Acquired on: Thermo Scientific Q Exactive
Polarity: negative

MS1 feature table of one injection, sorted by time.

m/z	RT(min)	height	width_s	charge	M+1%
181.087	15.01	1.1e5	11	-	-
166.983	15.02	3.2e5	7	-	-
137.027	15.02	3.1e5	6	-	-
215.015	15.02	2.6e5	7	-	-
117.001	15.02	2.2e5	6	-	-
342.895	15.02	1.8e5	15	-	-
247.984	15.02	1.7e5	12	-	-
156.998	15.02	1.6e5	3	-	-
484.919	15.02	1.5e5	6	-	-
304.857	15.02	4.1e5	5	-	-
267.090	15.02	2.7e5	7	-	-
598.953	15.02	1.8e5	6	-	-
303.033	15.02	1.7e5	7	-	-
506.900	15.02	1.6e5	2	-	-
340.989	15.02	1.2e5	4	-	-
346.065	15.02	1.2e5	9	-	-
99.037	15.02	1.1e5	6	-	-
506.989	15.02	1.1e5	3	-	-
236.065	15.03	6.4e5	10	-	-
82.003	15.03	3.1e5	3	-	-
141.074	15.03	2.6e5	6	-	-
278.986	15.03	2.5e5	18	-	-
352.212	15.03	2.1e5	9	-	-
227.087	15.03	1.7e5	47	-	-
631.955	15.03	1.7e5	5	-	-
566.922	15.03	9.7e4	4	-	-
197.048	15.03	5.8e5	6	-	-
265.074	15.03	4.7e5	8	-	-
380.934	15.03	2.9e5	15	-	-
101.006	15.03	2.2e5	6	-	-
114.936	15.03	1.8e5	2	-	-
262.955	15.03	1.6e5	2	-	-
281.051	15.03	1.6e5	4	-	-
426.960	15.03	1.5e5	9	-	-
93.046	15.03	1.5e5	5	-	-
284.962	15.03	1.2e5	6	-	-
146.024	15.03	1.1e5	72	-	-
183.013	15.03	1.0e5	8	-	-
368.976	15.04	5.5e5	11	-	-
222.029	15.04	2.9e5	5	-	-
118.051	15.04	2.8e5	15	-	-
76.970	15.04	2.8e5	11	-	-
115.076	15.04	2.4e5	24	-	-
389.290	15.04	2.3e5	55	-	-
185.076	15.04	1.8e5	7	-	-
313.104	15.04	1.7e5	8	-	-
100.009	15.04	1.7e5	40	-	-
318.068	15.04	1.6e5	8	-	-
258.047	15.04	1.2e5	5	-	-
217.011	15.04	1.0e5	3	-	-
386.942	15.04	3.5e5	10	-	-
118.975	15.04	2.8e5	8	-	-
261.978	15.04	2.5e5	17	-	-
145.061	15.04	1.9e5	6	-	-
119.059	15.04	1.8e5	5	-	-
235.181	15.04	1.5e5	5	-	-
344.958	15.04	1.5e5	10	-	-
588.903	15.04	1.3e5	2	-	-
242.965	15.05	2.4e5	16	-	-
222.034	15.05	1.5e5	4	-	-
424.898	15.05	1.5e5	7	-	-
165.050	15.05	1.4e5	22	-	-
227.005	15.05	1.4e5	3	-	-
92.034	15.05	1.2e5	3	-	-
276.949	15.05	1.1e5	19	-	-
144.994	15.05	1.0e5	2	-	-
96.999	15.05	2.3e5	6	-	-
434.948	15.05	1.2e5	7	-	-
179.056	15.05	1.0e5	2	-	-
171.020	15.05	1.0e5	7	-	-
527.969	15.06	4.8e5	29	-	-
286.973	15.06	4.4e5	17	-	-
304.939	15.06	2.6e5	13	-	-
96.939	15.06	2.3e5	6	-	-
82.003	15.06	2.3e5	5	-	-
178.983	15.06	1.6e5	4	-	-
257.015	15.06	1.5e5	4	-	-
197.993	15.06	1.2e5	4	-	-
327.050	15.06	1.2e5	7	-	-
482.960	15.06	1.1e5	2	-	-
178.896	15.06	1.0e5	9	-	-
180.931	15.06	1.0e5	9	-	-
104.035	15.06	3.2e5	17	-	-
147.067	15.06	2.9e5	4	-	-
141.966	15.06	2.4e5	4	-	-
72.993	15.06	1.1e5	2	-	-
101.060	15.07	2.9e5	33	-	-
260.892	15.07	1.6e5	11	-	-
316.059	15.07	1.4e5	12	-	-
516.951	15.07	1.2e5	4	-	-
352.945	15.07	1.2e5	14	-	-
134.047	15.08	5.0e5	8	-	-
115.040	15.08	3.5e5	19	-	-
402.916	15.08	1.6e5	12	-	-
282.111	15.08	1.2e5	10	-	-
258.986	15.08	2.0e5	22	-	-
118.041	15.08	1.8e5	68	-	-
233.086	15.08	1.8e5	4	-	-
423.029	15.08	1.0e5	6	-	-
99.038	15.08	1.0e5	3	-	-
83.025	15.09	4.2e5	5	-	-
179.976	15.09	2.3e5	22	-	-
320.913	15.09	1.7e5	21	-	-
283.029	15.09	1.6e5	15	-	-
160.962	15.09	1.2e5	6	-	-
135.045	15.09	1.9e5	15	-	-
222.910	15.09	1.8e5	2	-	-
655.108	15.09	1.2e5	7	-	-
238.910	15.09	1.0e5	20	-	-
168.043	15.10	4.8e5	64	-	-
97.000	15.10	2.7e5	3	-	-
549.951	15.10	2.1e5	19	-	-
74.024	15.10	1.5e5	9	-	-
180.977	15.10	1.5e5	11	-	-
179.049	15.10	1.0e5	2	-	-
78.981	15.10	1.0e5	12	-	-
157.123	15.10	4.7e5	185	-	-
270.942	15.11	1.0e5	3	-	-
120.016	15.12	2.6e5	64	-	-
106.041	15.12	1.3e5	12	-	-
96.939	15.12	2.8e5	10	-	-
417.322	15.12	1.6e5	50	1	33
328.058	15.12	1.3e5	13	-	-
224.165	15.13	5.2e5	12	-	-
223.124	15.13	2.8e5	5	-	-
149.055	15.13	2.0e5	39	-	-
305.190	15.13	1.2e5	7	-	-
162.940	15.13	1.1e5	6	-	-
98.974	15.14	1.7e5	4	-	-
199.170	15.14	1.6e5	111	-	-
320.047	15.14	1.5e5	7	-	-
73.029	15.14	4.8e5	5	-	-
298.931	15.14	4.8e5	29	-	-
222.916	15.14	1.7e5	2	-	-
132.030	15.14	1.1e5	85	-	-
204.970	15.15	4.2e5	26	-	-
239.039	15.15	2.5e5	6	-	-
633.126	15.15	2.1e5	24	1	31
82.003	15.15	1.3e5	2	-	-
225.168	15.15	1.0e5	6	-	-
304.853	15.15	1.1e5	6	-	-
154.947	15.16	3.7e5	15	-	-
240.947	15.16	1.3e5	19	-	-
148.970	15.16	1.0e5	6	-	-
85.999	15.16	4.6e5	8	-	-
344.019	15.16	1.0e5	2	-	-
176.983	15.17	6.5e5	40	-	-
140.966	15.17	5.8e5	3	-	-
76.970	15.17	3.1e5	71	-	-
195.051	15.17	2.7e5	10	-	-
119.976	15.17	2.0e5	9	-	-
82.003	15.17	1.4e5	2	-	-
231.135	15.17	1.3e5	7	-	-
101.981	15.17	2.4e5	5	-	-
117.928	15.19	4.1e5	3	1	11
156.997	15.19	1.7e5	11	-	-
129.092	15.19	1.5e5	174	-	-
135.971	15.19	1.4e5	10	-	-
448.003	15.19	1.2e5	14	-	-
86.024	15.19	1.1e5	174	-	-
172.957	15.20	6.8e5	16	-	-
158.989	15.20	3.2e5	57	-	-
115.920	15.20	2.1e5	17	-	-
237.952	15.20	1.5e5	5	-	-
232.979	15.20	1.4e5	18	-	-
105.038	15.20	5.1e5	17	-	-
99.926	15.20	2.8e5	9	-	-
171.139	15.20	2.6e5	185	-	-
278.000	15.20	2.6e5	7	-	-
235.953	15.20	2.4e5	6	-	-
200.023	15.20	2.1e5	8	-	-
195.905	15.20	1.4e5	17	-	-
82.003	15.20	1.3e5	7	-	-
132.924	15.21	1.6e5	11	-	-
85.999	15.21	5.6e5	3	-	-
98.974	15.21	1.8e5	5	-	-
157.994	15.21	1.7e5	61	-	-
73.029	15.22	4.9e5	5	-	-
114.934	15.22	2.2e5	8	-	-
263.475	15.22	1.2e5	73	-	-
117.928	15.23	5.0e5	6	-	-
96.999	15.23	2.8e5	7	-	-
118.927	15.23	1.2e5	10	-	-
158.939	15.23	8.3e5	11	-	-
96.976	15.24	2.2e5	4	-	-
79.957	15.24	1.0e5	40	-	-
159.939	15.24	1.0e5	10	-	-
233.154	15.24	1.1e5	170	-	-
115.040	15.25	3.5e5	11	-	-
87.045	15.25	1.8e5	82	-	-
115.003	15.26	1.7e5	3	-	-
305.570	15.26	1.2e5	47	-	-
78.936	15.26	1.1e5	12	-	-
73.029	15.26	4.6e5	3	-	-
117.019	15.26	1.3e5	26	-	-
85.999	15.27	5.5e5	5	-	-
140.960	15.27	1.9e5	3	-	-
125.900	15.29	1.5e5	11	-	-
333.028	15.29	1.4e5	39	-	-
135.045	15.29	1.7e5	25	-	-
